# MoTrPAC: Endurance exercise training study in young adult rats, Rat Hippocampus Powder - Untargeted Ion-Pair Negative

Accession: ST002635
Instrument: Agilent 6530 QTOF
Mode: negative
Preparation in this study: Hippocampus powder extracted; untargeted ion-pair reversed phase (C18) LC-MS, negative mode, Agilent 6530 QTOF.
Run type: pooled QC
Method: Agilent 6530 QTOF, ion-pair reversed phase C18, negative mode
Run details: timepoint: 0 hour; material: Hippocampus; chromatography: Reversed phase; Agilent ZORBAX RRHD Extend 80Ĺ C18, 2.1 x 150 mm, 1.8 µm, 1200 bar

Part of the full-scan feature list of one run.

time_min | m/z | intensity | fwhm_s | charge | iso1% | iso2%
0.98 | 980.017 | 3.0e5 | 3 | 1 | 24 | 5
0.98 | 1037.930 | 3.1e4 | 4 | 1 | 30 | 9
0.98 | 982.992 | 2.9e4 | 4 | - | - | -
1.01 | 824.003 | 6.8e3 | 4 | - | - | -
1.03 | 665.009 | 3.2e4 | 5 | 1 | 17 | 21
1.03 | 942.977 | 2.6e4 | 6 | - | - | -
1.03 | 844.997 | 2.5e4 | 6 | - | - | -
1.03 | 747.016 | 1.9e4 | 5 | 1 | 22 | 26
1.03 | 567.029 | 1.7e4 | 7 | 1 | 18 | 13
1.03 | 649.035 | 1.1e4 | 7 | - | - | -
1.03 | 936.956 | 1.0e4 | 5 | 1 | 37 | -
1.03 | 829.022 | 1.0e4 | 5 | - | - | -
1.03 | 576.983 | 9.1e3 | 5 | - | - | -
1.03 | 674.964 | 9.1e3 | 5 | 1 | 31 | -
1.03 | 846.996 | 7.3e3 | 6 | - | - | -
1.03 | 731.041 | 6.3e3 | 7 | - | - | -
1.03 | 1020.959 | 5.8e3 | 7 | - | - | -
1.03 | 480.004 | 5.5e3 | 5 | - | - | -
1.03 | 911.027 | 5.1e3 | 7 | - | - | -
1.04 | 583.003 | 4.7e4 | 5 | 1 | 15 | -
1.04 | 682.984 | 1.7e4 | 6 | 1 | 19 | 13
1.04 | 764.990 | 1.2e4 | 6 | 1 | 19 | -
1.04 | 854.950 | 1.1e4 | 5 | 1 | 38 | 55
1.04 | 763.994 | 9.5e3 | 6 | - | - | -
1.04 | 772.945 | 7.7e3 | 8 | 1 | 31 | -
1.04 | 502.997 | 7.1e3 | 7 | - | - | -
1.04 | 1116.947 | 6.3e3 | 8 | 1 | 46 | 74
1.04 | 1036.936 | 5.3e3 | 7 | - | - | -
1.06 | 952.932 | 7.6e3 | 5 | - | - | -
1.06 | 870.926 | 6.2e3 | 5 | 1 | 29 | 68
1.06 | 954.930 | 5.8e3 | 5 | - | - | -
1.08 | 1050.915 | 5.3e3 | 5 | 1 | 40 | -
1.08 | 396.996 | 4.7e3 | 7 | - | - | -
1.13 | 141.023 | 1.2e5 | 7 | 1 | 5 | -
1.13 | 156.997 | 3.7e4 | 8 | - | - | -
1.13 | 59.017 | 1.3e4 | 10 | - | - | -
1.13 | 1174.912 | 7.8e3 | 3 | - | - | -
1.13 | 1121.920 | 7.1e3 | 7 | - | - | -
1.13 | 323.010 | 5.5e3 | 9 | - | - | -
1.13 | 1060.954 | 5.2e3 | 3 | - | - | -
1.13 | 1080.920 | 4.8e3 | 5 | - | - | -
1.14 | 1024.934 | 1.2e4 | 5 | - | - | -
1.23 | 145.062 | 4.9e4 | 3 | 1 | 8 | -
1.23 | 214.049 | 1.4e4 | 4 | - | - | -
1.23 | 659.268 | 7.5e3 | 4 | - | - | -
1.23 | 325.125 | 5.7e3 | 3 | - | - | -
1.24 | 381.110 | 5.7e4 | 5 | 1 | 14 | 5
1.24 | 402.165 | 2.6e4 | 4 | 1 | 15 | -
1.24 | 410.128 | 7.2e3 | 3 | - | - | -
1.26 | 631.139 | 4.3e4 | 4 | - | - | -
1.26 | 756.154 | 4.0e4 | 4 | - | - | -
1.26 | 499.051 | 3.9e4 | 5 | 1 | 16 | 22
1.26 | 881.168 | 3.8e4 | 4 | - | - | -
1.26 | 874.096 | 3.8e4 | 4 | - | - | -
1.26 | 749.081 | 3.5e4 | 4 | - | - | -
1.26 | 1006.183 | 3.2e4 | 4 | - | - | -
1.26 | 1131.197 | 3.0e4 | 4 | - | - | -
1.26 | 624.067 | 2.6e4 | 4 | - | - | -
1.26 | 506.124 | 1.9e4 | 5 | - | - | -
1.26 | 839.122 | 1.7e4 | 4 | - | - | -
1.26 | 964.137 | 1.5e4 | 4 | - | - | -
1.26 | 589.093 | 1.2e4 | 4 | - | - | -
1.26 | 758.151 | 1.1e4 | 4 | - | - | -
1.26 | 721.179 | 1.0e4 | 4 | - | - | -
1.26 | 751.077 | 1.0e4 | 6 | - | - | -
1.26 | 714.108 | 8.6e3 | 4 | - | - | -
1.26 | 633.137 | 6.9e3 | 4 | - | - | -
1.26 | 841.120 | 4.9e3 | 4 | - | - | -
1.28 | 249.022 | 8.0e4 | 5 | 1 | 7 | 11
1.28 | 630.121 | 3.8e4 | 3 | - | - | -
1.28 | 755.136 | 2.6e4 | 4 | - | - | -
1.28 | 886.205 | 2.5e4 | 3 | - | - | -
1.28 | 762.207 | 1.9e4 | 4 | - | - | -
1.28 | 720.161 | 9.7e3 | 3 | - | - | -
1.28 | 374.037 | 5.5e3 | 4 | - | - | -
1.29 | 124.008 | 8.5e4 | 9 | 1 | 3 | 4
1.29 | 636.175 | 3.9e4 | 4 | - | - | -
1.29 | 505.106 | 3.8e4 | 4 | - | - | -
1.29 | 892.260 | 2.7e4 | 4 | 1 | 56 | -
1.29 | 637.191 | 2.3e4 | 4 | - | - | -
1.29 | 761.190 | 1.8e4 | 4 | - | - | -
1.29 | 768.261 | 1.4e4 | 3 | - | - | -
1.29 | 643.248 | 1.3e4 | 4 | - | - | -
1.29 | 1023.328 | 9.3e3 | 3 | - | - | -
1.29 | 79.958 | 8.6e3 | 7 | - | - | -
1.29 | 1154.398 | 8.0e3 | 3 | - | - | -
1.29 | 1148.343 | 7.7e3 | 5 | - | - | -
1.29 | 1017.273 | 7.3e3 | 6 | - | - | -
1.29 | 595.148 | 5.3e3 | 4 | - | - | -
1.31 | 511.161 | 3.5e4 | 4 | 1 | 19 | 11
1.31 | 773.299 | 2.4e4 | 5 | 1 | 31 | 12
1.31 | 905.384 | 1.6e4 | 5 | 1 | 42 | 18
1.31 | 898.314 | 1.6e4 | 4 | 1 | 47 | -
1.31 | 1160.452 | 1.6e4 | 4 | 1 | 52 | 31
1.31 | 767.244 | 1.3e4 | 4 | - | - | -
1.31 | 380.092 | 1.1e4 | 4 | - | - | -
1.31 | 642.230 | 1.0e4 | 5 | - | - | -
1.31 | 1029.384 | 6.7e3 | 3 | 1 | 53 | -
1.31 | 339.063 | 4.9e3 | 6 | - | - | -
1.33 | 779.355 | 1.5e5 | 5 | 1 | 29 | 11
1.33 | 1172.563 | 6.6e4 | 5 | 1 | 55 | 20
1.33 | 648.285 | 3.8e4 | 5 | 1 | 29 | -
1.33 | 386.146 | 2.9e4 | 5 | - | - | -
1.33 | 517.216 | 1.9e4 | 5 | - | - | -
1.33 | 904.369 | 1.8e4 | 4 | - | - | -
1.33 | 255.077 | 1.4e4 | 4 | - | - | -
1.33 | 910.423 | 1.3e4 | 5 | 1 | 63 | -
1.33 | 1166.507 | 1.3e4 | 4 | 1 | 55 | 23
1.33 | 387.164 | 1.0e4 | 6 | - | - | -
1.33 | 1035.438 | 8.8e3 | 4 | 1 | 50 | 32
1.33 | 286.061 | 6.0e3 | 5 | - | - | -
1.33 | 1041.493 | 5.2e3 | 4 | 1 | 63 | -
1.34 | 1178.617 | 2.6e4 | 5 | 1 | 55 | -
1.34 | 654.340 | 2.4e4 | 4 | 1 | 30 | -
1.34 | 785.409 | 2.3e4 | 4 | 1 | 39 | 8
1.34 | 392.202 | 2.1e4 | 5 | 1 | 15 | -
1.34 | 130.062 | 1.5e4 | 6 | - | - | -
1.34 | 523.271 | 1.5e4 | 4 | 1 | 25 | -
1.34 | 261.132 | 1.3e4 | 4 | - | - | -
1.34 | 88.041 | 1.0e4 | 6 | - | - | -
1.34 | 916.479 | 9.1e3 | 4 | 1 | 35 | -
1.34 | 1047.548 | 5.7e3 | 4 | 1 | 54 | -
1.34 | 1045.010 | 5.3e3 | 5 | 1 | 27 | -
1.36 | 851.401 | 8.5e3 | 4 | - | - | -
1.36 | 857.456 | 6.6e3 | 4 | - | - | -
1.36 | 595.317 | 4.9e3 | 4 | - | - | -
1.38 | 575.267 | 6.7e3 | 3 | - | - | -
1.39 | 585.217 | 9.1e3 | 4 | - | - | -
1.39 | 313.129 | 6.1e3 | 4 | - | - | -
1.39 | 716.285 | 4.9e3 | 4 | - | - | -
1.41 | 726.236 | 5.8e3 | 3 | - | - | -
1.41 | 637.212 | 4.6e3 | 4 | - | - | -
1.43 | 281.031 | 1.9e4 | 14 | 1 | 9 | -
1.43 | 464.097 | 1.8e4 | 13 | 1 | 15 | -
1.43 | 140.012 | 1.1e4 | 16 | - | - | -
1.43 | 323.078 | 1.0e4 | 8 | 1 | 10 | -
1.43 | 736.186 | 9.0e3 | 5 | 1 | 24 | -
1.43 | 595.166 | 6.7e3 | 4 | - | - | -
1.43 | 877.204 | 6.5e3 | 5 | - | - | -
1.43 | 778.231 | 5.3e3 | 4 | 1 | 28 | -
1.43 | 919.251 | 4.9e3 | 5 | - | - | -
1.44 | 605.116 | 1.7e4 | 15 | 1 | 17 | -
1.48 | 788.182 | 7.0e3 | 12 | 1 | 24 | -
1.48 | 929.201 | 5.8e3 | 11 | 1 | 27 | 12
1.48 | 647.163 | 4.7e3 | 10 | 1 | 24 | -
1.49 | 1070.220 | 4.7e3 | 11 | 1 | 29 | 22
1.51 | 1191.173 | 5.6e3 | 13 | 1 | 27 | -
1.53 | 1028.173 | 6.9e3 | 13 | - | - | -
1.53 | 1050.155 | 4.8e3 | 14 | 1 | 35 | -
1.53 | 768.119 | 4.7e3 | 14 | - | - | -
1.54 | 887.154 | 9.1e3 | 14 | - | - | -
1.56 | 909.136 | 4.8e3 | 15 | - | - | -
1.58 | 444.032 | 7.1e3 | 16 | - | - | -
1.58 | 845.107 | 7.0e3 | 15 | 1 | 24 | -
1.59 | 704.088 | 5.9e3 | 15 | - | - | -
1.97 | 135.031 | 6.4e3 | 15 | - | - | -
2.27 | 151.026 | 1.6e4 | 15 | 1 | 11 | -
2.36 | 595.338 | 5.4e3 | 9 | - | - | -
2.37 | 243.062 | 3.4e4 | 11 | 1 | 14 | 3
2.37 | 374.157 | 2.5e4 | 10 | 1 | 16 | -
2.37 | 380.177 | 2.2e4 | 10 | 1 | 13 | -
2.37 | 442.262 | 7.4e3 | 8 | - | - | -
2.37 | 289.184 | 5.8e3 | 10 | - | - | -
2.37 | 564.183 | 5.2e3 | 8 | 1 | 53 | 22
2.37 | 567.191 | 5.1e3 | 8 | 1 | 27 | 50
2.39 | 436.243 | 6.7e3 | 8 | 1 | 21 | -
2.41 | 396.139 | 8.2e3 | 11 | 1 | 23 | -
2.41 | 402.159 | 6.8e3 | 12 | 1 | 19 | -
2.41 | 244.065 | 5.3e3 | 12 | 1 | 17 | -
2.42 | 555.235 | 4.9e3 | 10 | 1 | 24 | -
2.44 | 487.131 | 2.6e4 | 11 | 1 | 20 | 7
2.47 | 116.929 | 1.3e4 | 21 | - | - | -
3.37 | 158.939 | 5.1e3 | 30 | - | - | -
3.55 | 267.074 | 1.1e4 | 6 | 1 | 14 | -
3.57 | 535.154 | 1.8e4 | 5 | 1 | 26 | 6
3.57 | 116.929 | 8.2e3 | 9 | - | - | -
3.59 | 436.109 | 4.6e3 | 7 | 1 | 21 | -
3.64 | 366.999 | 8.9e3 | 13 | 1 | 33 | 10
3.72 | 414.127 | 9.4e3 | 17 | 1 | 23 | 8
3.72 | 115.921 | 6.9e3 | 18 | - | - | -
3.75 | 146.046 | 8.1e4 | 12 | 1 | 6 | -
3.75 | 128.035 | 6.4e3 | 10 | - | - | -
3.77 | 215.961 | 1.1e4 | 19 | - | - | -
3.79 | 102.056 | 1.2e4 | 10 | 1 | 9 | -
3.80 | 183.971 | 2.2e4 | 19 | 1 | 17 | 5
3.80 | 245.971 | 1.9e4 | 20 | 1 | 21 | -
3.80 | 132.924 | 7.9e3 | 18 | - | - | -
3.80 | 331.046 | 6.5e3 | 20 | 1 | 16 | -
3.82 | 99.926 | 6.0e3 | 17 | - | - | -
3.84 | 201.981 | 6.0e3 | 18 | 1 | 24 | -
4.12 | 116.929 | 5.1e3 | 9 | - | - | -
4.22 | 132.030 | 5.7e3 | 15 | - | - | -
4.29 | 980.017 | 3.9e5 | 4 | 1 | 24 | 4
4.29 | 955.972 | 2.1e4 | 3 | - | - | -
4.29 | 1037.930 | 1.9e4 | 4 | 1 | 31 | 9
4.29 | 115.921 | 1.9e4 | 10 | - | - | -
4.29 | 1053.032 | 1.4e4 | 4 | 1 | 27 | -
4.29 | 1051.946 | 6.4e3 | 4 | 1 | 34 | -
4.29 | 1079.941 | 5.0e3 | 4 | 1 | 37 | -
4.29 | 965.999 | 4.6e3 | 6 | 1 | 27 | -
